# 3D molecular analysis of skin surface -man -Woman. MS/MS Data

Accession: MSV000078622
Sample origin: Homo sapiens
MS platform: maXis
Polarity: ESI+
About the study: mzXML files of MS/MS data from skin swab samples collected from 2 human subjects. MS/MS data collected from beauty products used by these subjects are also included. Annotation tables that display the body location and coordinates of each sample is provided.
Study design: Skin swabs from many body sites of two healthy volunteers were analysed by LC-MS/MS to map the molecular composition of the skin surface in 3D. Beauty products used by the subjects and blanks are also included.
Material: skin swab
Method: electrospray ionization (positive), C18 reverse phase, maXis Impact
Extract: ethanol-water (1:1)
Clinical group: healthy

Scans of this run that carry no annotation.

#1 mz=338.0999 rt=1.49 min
(127.011 100)
(251.033 78)
(282.349 35)
(294.945 37)
(295.198 61)
(295.266 47)
(309.252 82)
(334.176 47)
(335.695 80)

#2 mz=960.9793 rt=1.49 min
(459.811 84)
(519.864 74)
(636.353 89)
(748.873 84)
(790.000 100)
(835.612 81)
(870.448 86)
(909.474 79)
(941.485 70)
(960.968 100)

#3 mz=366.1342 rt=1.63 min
(113.949 28)
(124.871 25)
(183.100 41)
(191.115 27)
(233.145 24)
(244.102 25)
(249.157 31)
(336.056 38)
(352.421 25)
(366.140 100)

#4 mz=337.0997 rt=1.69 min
(183.887 11)
(188.146 13)
(195.103 10)
(240.246 10)
(259.934 13)
(277.136 10)
(279.121 11)
(294.866 10)
(297.936 10)
(337.103 100)

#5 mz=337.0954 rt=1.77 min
(225.111 73)
(225.855 67)
(267.930 53)
(269.705 100)
(277.929 50)
(278.852 58)
(281.240 73)
(303.323 75)
(308.909 57)
(309.893 57)

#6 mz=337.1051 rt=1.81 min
(201.236 14)
(204.029 14)
(223.100 11)
(271.722 17)
(275.257 15)
(289.708 15)
(297.263 15)
(299.174 13)
(321.227 13)
(337.107 100)

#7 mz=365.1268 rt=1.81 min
(121.069 100)
(136.919 88)
(180.877 100)
(249.826 63)
(251.080 78)
(257.156 95)
(261.882 51)
(277.004 49)
(286.967 100)
(317.819 93)

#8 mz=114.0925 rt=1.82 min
(97.992 28)
(114.090 100)

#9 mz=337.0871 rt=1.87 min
(151.842 70)
(204.055 65)
(217.035 85)
(243.077 100)
(291.033 94)
(296.200 65)
(313.195 78)
(334.907 59)
(335.188 74)

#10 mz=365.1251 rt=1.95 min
(107.036 100)
(182.844 63)
(187.901 96)
(207.240 60)
(301.067 73)
(301.102 65)
(326.974 83)
(356.949 85)
(357.231 73)
(363.128 69)

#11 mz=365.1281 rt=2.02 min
(128.162 40)
(183.102 90)
(255.044 100)
(272.957 88)
(285.142 81)
(305.239 81)
(307.082 50)
(326.956 81)
(334.842 98)

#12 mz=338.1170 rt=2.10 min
(171.908 58)
(248.993 58)
(269.081 68)
(271.896 63)
(285.132 64)
(300.988 73)
(301.178 51)
(305.163 100)
(319.275 64)
(321.302 83)

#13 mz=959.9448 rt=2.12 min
(325.149 61)
(478.965 73)
(619.005 100)
(669.999 80)
(736.149 64)
(748.388 70)
(749.810 68)
(777.491 71)
(871.934 61)
(957.996 62)

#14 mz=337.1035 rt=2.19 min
(195.175 11)
(247.942 14)
(256.885 12)
(295.133 17)
(295.196 15)
(299.908 17)
(319.172 22)
(321.284 19)
(334.689 10)
(337.102 100)

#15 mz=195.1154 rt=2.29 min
(135.048 33)
(154.970 45)
(155.079 45)
(174.968 100)
(177.011 54)
(177.045 41)
(184.928 7)
(193.137 35)

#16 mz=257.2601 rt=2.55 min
(107.081 87)
(135.080 94)
(181.051 81)
(203.143 85)
(215.989 96)
(216.953 81)
(233.066 87)
(237.101 89)
(237.269 89)
(239.168 100)

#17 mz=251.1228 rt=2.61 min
(136.063 20)
(193.156 20)
(197.012 19)
(202.990 16)
(206.004 19)
(219.125 20)
(231.168 13)
(249.056 20)
(249.150 20)
(251.125 100)

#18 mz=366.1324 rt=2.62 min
(86.017 47)
(159.080 83)
(175.136 48)
(199.031 47)
(231.211 67)
(277.067 50)
(326.018 51)
(335.950 100)
(342.877 51)
(350.257 68)

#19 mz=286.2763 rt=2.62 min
(225.030 81)
(225.111 65)
(243.015 98)
(257.063 60)
(267.142 61)
(268.148 63)
(275.086 93)
(284.111 61)
(284.136 100)
(284.145 56)

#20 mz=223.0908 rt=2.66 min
(95.063 54)
(109.067 57)
(141.961 100)
(158.930 70)
(164.084 68)
(165.060 54)
(189.130 87)
(203.115 71)
(207.106 46)
(209.075 82)

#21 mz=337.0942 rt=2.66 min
(160.028 63)
(161.022 58)
(215.119 60)
(223.090 100)
(225.112 55)
(243.090 67)
(294.282 62)
(317.217 65)
(335.112 65)
(335.192 74)

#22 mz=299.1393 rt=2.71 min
(115.061 57)
(151.124 53)
(191.065 42)
(197.084 45)
(255.085 42)
(257.251 91)
(259.260 44)
(276.265 43)
(297.165 100)
(297.232 92)

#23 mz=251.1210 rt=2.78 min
(108.972 84)
(115.959 82)
(125.134 100)
(165.136 78)
(176.831 80)
(190.122 100)
(200.054 98)
(211.974 80)
(232.074 82)
(249.144 88)

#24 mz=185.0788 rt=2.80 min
(97.969 34)
(125.063 33)
(138.032 34)
(139.032 41)
(149.098 40)
(153.053 68)
(153.095 34)
(163.114 35)
(165.093 40)
(185.080 100)

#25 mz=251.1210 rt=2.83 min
(82.907 14)
(110.978 18)
(130.071 15)
(201.081 18)
(203.913 16)
(221.157 16)
(229.073 12)
(243.053 19)
(249.108 14)
(251.124 100)

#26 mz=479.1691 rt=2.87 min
(111.047 47)
(167.069 46)
(185.080 55)
(197.084 60)
(209.075 57)
(227.091 58)
(281.102 100)
(282.105 47)
(299.105 78)
(477.233 50)

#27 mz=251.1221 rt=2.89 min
(91.901 49)
(99.035 49)
(104.884 55)
(119.049 49)
(187.080 53)
(191.068 100)
(202.081 63)
(229.075 60)
(239.128 52)
(249.110 91)

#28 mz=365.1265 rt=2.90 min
(124.050 75)
(167.066 78)
(232.086 78)
(249.128 93)
(255.044 73)
(267.116 89)
(279.197 100)
(319.211 93)
(340.294 84)
(363.166 78)

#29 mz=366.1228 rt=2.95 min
(167.078 94)
(210.000 61)
(251.123 65)
(287.155 100)
(301.858 78)
(323.153 67)
(326.036 61)
(349.107 83)
(364.149 67)
(364.191 59)

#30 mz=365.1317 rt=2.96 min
(101.924 7)
(181.051 9)
(183.105 9)
(189.133 9)
(224.129 8)
(244.074 8)
(270.074 8)
(333.034 10)
(340.015 8)
(365.136 100)

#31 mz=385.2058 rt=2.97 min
(167.076 51)
(206.153 59)
(261.888 47)
(326.029 50)
(364.175 65)
(371.222 49)
(382.102 48)
(382.689 48)
(383.163 68)
(383.217 100)

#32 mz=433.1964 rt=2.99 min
(219.084 45)
(223.085 33)
(251.089 31)
(251.118 35)
(273.076 31)
(291.010 31)
(303.084 38)
(342.033 36)
(430.665 37)
(433.202 100)

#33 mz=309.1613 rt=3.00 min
(135.106 70)
(165.090 89)
(166.033 80)
(169.122 81)
(201.086 100)
(208.086 83)
(259.100 70)
(275.201 91)
(292.206 74)
(307.094 85)

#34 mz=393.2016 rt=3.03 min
(125.063 22)
(149.059 15)
(193.076 16)
(209.153 15)
(219.122 14)
(252.125 17)
(276.143 18)
(310.123 14)
(371.097 17)
(393.207 100)

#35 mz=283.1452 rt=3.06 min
(157.121 36)
(165.090 50)
(200.009 42)
(211.086 35)
(227.059 39)
(251.086 53)
(261.154 34)
(265.112 36)
(265.139 100)
(281.135 97)

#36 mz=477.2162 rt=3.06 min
(132.104 76)
(151.033 100)
(153.061 96)
(171.040 80)
(191.070 71)
(301.122 88)
(323.042 75)
(405.224 84)
(423.192 96)
(475.132 82)

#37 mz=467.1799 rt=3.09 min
(137.054 60)
(243.145 66)
(250.059 76)
(264.112 69)
(277.116 86)
(298.149 72)
(319.866 100)
(369.057 66)
(403.044 84)
(463.326 66)

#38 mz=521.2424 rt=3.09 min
(213.094 70)
(283.144 63)
(287.013 63)
(303.195 70)
(480.468 100)
(489.987 72)
(506.827 78)
(518.961 66)
(519.015 100)
(519.146 73)

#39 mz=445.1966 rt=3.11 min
(105.070 30)
(111.041 37)
(147.082 28)
(152.045 28)
(172.088 28)
(247.136 38)
(265.144 100)
(366.659 33)
(380.430 27)
(443.254 34)

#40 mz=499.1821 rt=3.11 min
(203.024 91)
(211.074 75)
(255.095 77)
(271.096 75)
(274.014 72)
(317.106 83)
(343.090 85)
(348.137 100)
(367.651 72)
(394.032 75)

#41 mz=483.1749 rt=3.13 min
(110.038 44)
(137.058 59)
(181.050 74)
(182.048 50)
(250.116 49)
(270.925 50)
(343.096 50)
(372.667 47)
(447.059 41)
(481.257 100)

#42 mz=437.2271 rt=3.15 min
(151.038 75)
(153.083 64)
(281.147 64)
(299.081 65)
(313.068 70)
(351.145 100)
(401.081 81)
(419.206 76)
(435.238 70)
(435.283 65)

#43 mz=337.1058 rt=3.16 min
(95.045 10)
(149.112 12)
(183.070 9)
(195.100 10)
(239.072 9)
(273.142 14)
(279.115 12)
(281.107 14)
(320.204 9)
(337.108 100)

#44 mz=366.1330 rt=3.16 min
(121.060 100)
(161.027 70)
(168.032 70)
(207.114 82)
(213.028 70)
(223.049 71)
(225.111 71)
(247.066 84)
(248.162 100)
(328.113 73)

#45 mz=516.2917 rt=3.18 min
(243.127 46)
(261.134 53)
(281.147 44)
(310.103 71)
(320.921 43)
(345.162 45)
(391.107 70)
(442.011 53)
(471.139 54)
(499.280 100)

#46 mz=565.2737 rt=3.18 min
(158.070 23)
(161.060 28)
(205.083 24)
(231.105 22)
(283.149 38)
(366.138 24)
(387.165 24)
(424.070 22)
(504.688 37)
(565.281 100)

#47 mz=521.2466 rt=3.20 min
(225.078 43)
(226.945 43)
(281.139 57)
(310.159 45)
(362.737 44)
(363.097 46)
(365.141 46)
(455.265 52)
(498.492 100)
(519.153 77)

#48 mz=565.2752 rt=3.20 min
(267.160 30)
(307.107 28)
(321.162 50)
(338.115 28)
(503.780 29)
(506.155 28)
(516.068 36)
(563.146 34)
(563.201 34)
(565.284 100)

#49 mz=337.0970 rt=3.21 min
(181.094 100)
(199.023 81)
(203.785 75)
(205.091 85)
(209.804 100)
(217.117 79)
(224.171 100)
(289.061 94)
(318.085 100)
(335.184 98)

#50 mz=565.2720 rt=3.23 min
(133.085 20)
(277.110 20)
(381.091 22)
(446.117 19)
(461.678 19)
(484.942 25)
(490.207 22)
(557.300 30)
(563.181 24)
(565.279 100)

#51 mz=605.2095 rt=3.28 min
(195.078 57)
(297.146 38)
(323.147 41)
(337.101 35)
(363.105 39)
(365.135 35)
(365.182 36)
(470.133 36)
(550.125 39)
(603.206 100)

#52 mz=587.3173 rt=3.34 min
(99.043 99)
(123.045 72)
(145.155 68)
(205.051 68)
(221.133 100)
(265.171 65)
(283.172 68)
(349.156 65)
(393.207 65)
(575.255 71)

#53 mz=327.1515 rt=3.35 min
(91.056 97)
(95.084 93)
(121.064 93)
(137.061 76)
(161.097 100)
(205.085 97)
(218.071 93)
(273.092 81)
(286.277 83)
(325.164 80)

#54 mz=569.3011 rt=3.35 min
(187.077 79)
(225.066 94)
(280.916 81)
(297.160 82)
(307.159 100)
(323.171 79)
(363.156 94)
(446.184 81)
(543.720 79)
(567.800 89)

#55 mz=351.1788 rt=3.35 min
(93.040 39)
(184.036 36)
(185.066 35)
(230.131 34)
(237.846 31)
(239.088 32)
(239.125 36)
(325.781 83)
(341.088 40)
(351.174 100)

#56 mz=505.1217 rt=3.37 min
(213.199 85)
(229.148 88)
(230.150 75)
(267.155 100)
(277.113 75)
(300.308 75)
(308.126 78)
(451.210 77)
(459.223 86)
(500.253 77)

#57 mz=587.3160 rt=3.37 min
(139.037 77)
(175.080 96)
(247.059 81)
(345.347 100)
(502.615 93)
(530.592 79)
(537.169 86)
(556.844 77)
(577.711 96)
(587.321 96)

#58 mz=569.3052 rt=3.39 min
(221.109 75)
(250.141 69)
(307.174 67)
(324.148 100)
(338.110 68)
(349.148 81)
(371.121 67)
(384.139 72)
(482.198 69)
(567.179 71)

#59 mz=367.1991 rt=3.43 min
(111.009 17)
(115.057 18)
(242.005 22)
(253.109 19)
(311.102 25)
(321.227 17)
(346.149 23)
(348.178 18)
(365.135 100)
(365.197 38)

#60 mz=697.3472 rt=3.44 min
(225.066 22)
(259.039 22)
(268.168 30)
(289.074 22)
(298.135 21)
(353.199 23)
(407.033 24)
(453.991 24)
(536.827 32)
(697.357 100)

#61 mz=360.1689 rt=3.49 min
(103.058 54)
(163.076 74)
(177.053 63)
(195.067 61)
(263.143 95)
(270.182 58)
(323.189 61)
(331.170 55)
(349.184 72)
(351.200 100)

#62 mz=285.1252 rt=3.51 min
(143.067 78)
(157.063 84)
(171.139 84)
(194.087 75)
(194.783 91)
(207.097 98)
(233.113 76)
(249.138 100)
(267.166 91)
(283.124 85)

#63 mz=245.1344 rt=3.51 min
(105.070 55)
(119.090 46)
(125.097 88)
(143.105 94)
(171.101 77)
(197.057 49)
(208.144 44)
(225.099 49)
(227.132 45)
(245.138 100)

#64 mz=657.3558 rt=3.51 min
(178.119 54)
(225.093 64)
(286.141 63)
(337.108 58)
(381.110 53)
(393.204 60)
(411.225 77)
(442.233 61)
(602.557 64)
(655.360 100)

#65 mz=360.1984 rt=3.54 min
(177.116 83)
(219.121 81)
(285.149 77)
(305.201 83)
(311.089 87)
(318.080 100)
(338.695 80)
(351.194 84)
(357.676 89)
(358.150 77)

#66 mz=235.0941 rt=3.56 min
(84.089 69)
(110.072 51)
(128.072 75)
(156.052 57)
(169.120 52)
(173.058 52)
(190.058 55)
(194.087 76)
(205.085 100)
(224.117 89)

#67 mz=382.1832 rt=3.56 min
(134.826 13)
(188.102 13)
(219.125 20)
(248.138 100)
(249.138 15)
(263.155 15)
(349.185 14)
(365.175 12)
(371.202 12)
(380.181 14)

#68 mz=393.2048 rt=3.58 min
(219.119 27)
(230.116 20)
(239.152 21)
(248.984 19)
(261.130 22)
(263.159 20)
(371.198 21)
(382.726 19)
(391.287 20)
(393.203 100)

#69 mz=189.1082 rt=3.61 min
(123.105 14)
(125.095 55)
(126.098 13)
(143.108 17)
(144.109 16)
(153.097 20)
(170.900 14)
(171.101 100)
(172.107 32)
(173.040 16)

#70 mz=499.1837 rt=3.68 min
(136.054 15)
(136.089 19)
(151.042 22)
(181.048 14)
(191.036 14)
(243.127 13)
(267.158 14)
(339.098 14)
(478.730 17)
(499.190 100)

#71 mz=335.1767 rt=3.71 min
(110.980 78)
(137.957 86)
(209.115 68)
(268.158 79)
(269.091 86)
(314.062 100)
(315.100 86)
(317.173 70)
(318.113 73)
(331.887 65)

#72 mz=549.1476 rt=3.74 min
(197.135 9)
(233.073 11)
(236.170 8)
(337.110 10)
(338.112 16)
(339.175 8)
(513.016 8)
(523.605 8)
(547.632 9)
(549.154 100)

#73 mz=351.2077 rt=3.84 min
(195.103 64)
(205.131 59)
(230.131 58)
(235.104 85)
(241.058 56)
(273.290 52)
(293.132 48)
(317.170 64)
(331.199 51)
(349.202 100)

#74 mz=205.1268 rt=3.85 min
(151.046 72)
(160.999 91)
(161.138 59)
(164.051 100)
(169.016 53)
(178.127 78)
(186.961 79)
(188.078 72)
(191.026 79)
(203.064 85)

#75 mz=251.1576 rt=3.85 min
(115.960 61)
(151.004 93)
(185.090 72)
(189.141 100)
(190.090 64)
(197.115 58)
(211.083 75)
(215.142 68)
(241.071 83)
(245.089 67)

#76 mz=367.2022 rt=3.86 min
(123.081 15)
(207.086 18)
(246.787 16)
(247.163 15)
(251.123 20)
(281.123 16)
(293.160 15)
(309.167 23)
(365.135 100)
(365.187 37)

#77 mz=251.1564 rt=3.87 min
(95.049 54)
(133.965 45)
(151.070 64)
(215.180 66)
(217.158 54)
(218.092 60)
(224.094 100)
(235.192 58)
(249.149 90)
(249.220 58)

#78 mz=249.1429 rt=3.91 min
(128.945 15)
(135.054 22)
(136.075 21)
(137.056 21)
(138.004 17)
(138.985 12)
(244.762 10)
(246.969 22)
(247.163 14)
(249.147 100)

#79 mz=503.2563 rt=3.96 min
(193.087 65)
(331.184 61)
(335.855 67)
(386.205 60)
(424.233 59)
(474.268 60)
(495.934 62)
(495.975 64)
(496.267 64)
(501.607 100)

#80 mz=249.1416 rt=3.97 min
(127.045 7)
(169.117 9)
(216.066 8)
(225.087 7)
(230.050 6)
(232.063 7)
(232.089 6)
(234.119 8)
(236.121 8)
(249.146 100)

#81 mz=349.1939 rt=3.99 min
(110.105 37)
(136.084 42)
(141.976 41)
(167.073 43)
(201.047 41)
(209.156 37)
(274.142 55)
(275.076 41)
(310.015 43)
(347.182 100)

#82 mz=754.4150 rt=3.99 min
(299.157 38)
(337.098 33)
(349.199 32)
(389.204 32)
(401.232 30)
(481.268 34)
(721.230 46)
(750.759 37)
(751.949 92)
(754.423 100)

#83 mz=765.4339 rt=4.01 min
(247.095 66)
(343.099 96)
(345.106 90)
(349.175 100)
(402.185 67)
(564.261 80)
(635.198 76)
(754.761 76)
(762.403 76)
(763.398 67)

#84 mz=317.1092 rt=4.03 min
(105.029 56)
(149.060 94)
(214.080 57)
(222.027 54)
(224.013 63)
(249.075 56)
(251.096 65)
(260.097 100)
(281.139 58)
(289.125 62)

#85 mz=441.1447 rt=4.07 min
(235.094 65)
(253.112 64)
(298.957 74)
(389.172 72)
(390.197 70)
(427.231 80)
(438.244 93)
(438.480 84)
(439.244 65)
(439.295 100)

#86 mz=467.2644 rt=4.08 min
(151.068 26)
(251.131 27)
(310.064 27)
(367.227 28)
(409.176 37)
(451.242 27)
(463.334 29)
(465.200 36)
(465.247 100)
(467.262 88)

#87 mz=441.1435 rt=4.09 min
(249.093 54)
(278.204 60)
(291.129 56)
(307.155 52)
(341.146 54)
(375.042 52)
(386.236 56)
(438.235 62)
(439.210 100)
(439.271 72)

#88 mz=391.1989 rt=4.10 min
(129.069 64)
(137.035 58)
(190.065 60)
(217.132 60)
(228.137 64)
(229.130 78)
(287.192 64)
(317.060 59)
(346.160 68)
(389.199 100)

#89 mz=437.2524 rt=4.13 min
(167.107 35)
(185.044 32)
(193.084 32)
(214.984 33)
(219.086 33)
(282.975 38)
(348.104 40)
(391.197 35)
(435.244 86)
(437.250 100)

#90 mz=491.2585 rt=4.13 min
(163.051 77)
(181.053 69)
(185.082 88)
(264.183 66)
(453.127 62)
(455.224 70)
(469.257 69)
(489.237 100)
(489.273 99)
(489.304 65)

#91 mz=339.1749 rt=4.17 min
(167.101 20)
(205.077 19)
(205.128 19)
(253.071 21)
(286.747 26)
(288.959 18)
(292.100 18)
(337.105 100)
(337.202 30)
(337.271 21)

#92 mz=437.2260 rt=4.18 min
(209.104 28)
(233.072 28)
(245.098 40)
(289.138 32)
(314.153 29)
(347.094 33)
(355.101 32)
(362.070 30)
(417.232 30)
(435.233 100)

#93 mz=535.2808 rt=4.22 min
(151.114 72)
(254.148 84)
(263.123 93)
(311.141 81)
(353.221 84)
(391.283 96)
(426.158 87)
(445.272 73)
(514.676 87)
(533.311 100)

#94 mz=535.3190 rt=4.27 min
(205.151 98)
(245.126 95)
(311.246 88)
(320.300 82)
(323.188 97)
(342.136 100)
(412.149 83)
(491.543 95)
(532.266 77)
(533.677 80)

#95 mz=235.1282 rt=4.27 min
(135.048 20)
(157.103 19)
(165.193 31)
(176.162 30)
(192.090 28)
(197.017 11)
(232.198 19)
(233.077 100)
(233.104 49)
(235.127 57)

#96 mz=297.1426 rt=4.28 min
(147.097 68)
(178.053 66)
(194.072 100)
(196.085 71)
(202.236 65)
(218.080 66)
(220.057 68)
(228.098 71)
(257.069 66)
(279.136 82)

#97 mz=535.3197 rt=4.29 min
(127.072 64)
(229.094 59)
(253.086 59)
(294.080 58)
(353.146 57)
(362.248 56)
(400.897 60)
(511.182 68)
(533.272 77)
(533.311 100)

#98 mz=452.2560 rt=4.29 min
(110.036 65)
(137.061 57)
(169.047 50)
(225.115 62)
(239.131 50)
(353.120 51)
(399.169 58)
(431.232 53)
(441.220 56)
(450.251 100)

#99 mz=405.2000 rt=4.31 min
(101.057 37)
(123.083 40)
(213.112 73)
(214.118 36)
(245.140 47)
(263.094 36)
(295.211 36)
(387.201 100)
(389.231 40)
(403.221 39)

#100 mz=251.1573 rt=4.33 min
(131.953 62)
(143.975 71)
(161.125 64)
(183.097 89)
(204.109 75)
(206.988 96)
(217.041 100)
(233.150 80)
(234.933 69)
(249.147 89)
